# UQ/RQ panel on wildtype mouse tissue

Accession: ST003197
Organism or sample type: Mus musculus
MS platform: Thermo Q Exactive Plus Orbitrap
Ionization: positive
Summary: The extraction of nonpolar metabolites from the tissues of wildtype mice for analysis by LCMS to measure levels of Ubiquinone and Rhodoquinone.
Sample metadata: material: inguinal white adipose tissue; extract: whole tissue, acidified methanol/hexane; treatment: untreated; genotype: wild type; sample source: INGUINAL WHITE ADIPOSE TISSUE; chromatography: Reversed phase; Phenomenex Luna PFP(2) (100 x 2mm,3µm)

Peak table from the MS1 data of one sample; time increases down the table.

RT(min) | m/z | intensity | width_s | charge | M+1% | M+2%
8.75 | 616.6 | 2.4e4 | 4 | - | - | -
8.75 | 766.6 | 1.8e4 | 1 | - | - | -
8.75 | 781.6 | 8.8e3 | 2 | - | - | -
8.75 | 668.6 | 2.9e4 | 2 | - | - | -
8.75 | 900.8 | 1.3e4 | 2 | - | - | -
8.75 | 903.8 | 1.2e4 | 2 | - | - | -
8.76 | 852.7 | 8.8e3 | 2 | - | - | -
8.76 | 943.7 | 2.4e4 | 4 | - | - | -
8.76 | 877.7 | 1.4e4 | 1 | - | - | -
8.76 | 662.7 | 1.1e4 | 4 | - | - | -
8.76 | 628.5 | 2.5e4 | 3 | - | - | -
8.76 | 610.6 | 2.2e4 | 3 | 1 | 51 | -
8.76 | 686.5 | 1.4e4 | 3 | 1 | 65 | -
8.76 | 621.4 | 3.0e4 | 21 | - | - | -
8.76 | 857.7 | 2.3e4 | 1 | - | - | -
8.76 | 646.8 | 1.1e4 | 2 | - | - | -
8.76 | 714.7 | 9.2e3 | 2 | - | - | -
8.77 | 649.5 | 2.3e4 | 14 | - | - | -
8.77 | 859.7 | 1.9e4 | 5 | - | - | -
8.77 | 657.5 | 1.7e4 | 1 | - | - | -
8.77 | 661.5 | 1.3e4 | 3 | - | - | -
8.77 | 848.7 | 1.1e4 | 5 | - | - | -
8.77 | 968.7 | 1.0e4 | 6 | - | - | -
8.77 | 729.5 | 1.0e4 | 5 | - | - | -
8.77 | 638.6 | 2.1e4 | 3 | - | - | -
8.77 | 829.6 | 1.1e4 | 2 | - | - | -
8.77 | 696.7 | 2.8e4 | 8 | - | - | -
8.77 | 835.6 | 1.8e4 | 7 | - | - | -
8.77 | 822.6 | 8.8e3 | 6 | - | - | -
8.78 | 657.5 | 1.7e4 | 1 | - | - | -
8.78 | 661.5 | 1.4e4 | 4 | - | - | -
8.78 | 738.5 | 1.2e4 | 2 | - | - | -
8.78 | 611.5 | 1.2e4 | 9 | - | - | -
8.78 | 900.7 | 1.1e4 | 6 | - | - | -
8.78 | 780.6 | 9.3e3 | 1 | - | - | -
8.78 | 641.4 | 2.3e4 | 1 | - | - | -
8.78 | 771.6 | 1.1e4 | 2 | - | - | -
8.78 | 697.7 | 1.6e4 | 2 | - | - | -
8.78 | 874.8 | 1.3e4 | 2 | - | - | -
8.78 | 639.6 | 9.3e3 | 6 | - | - | -
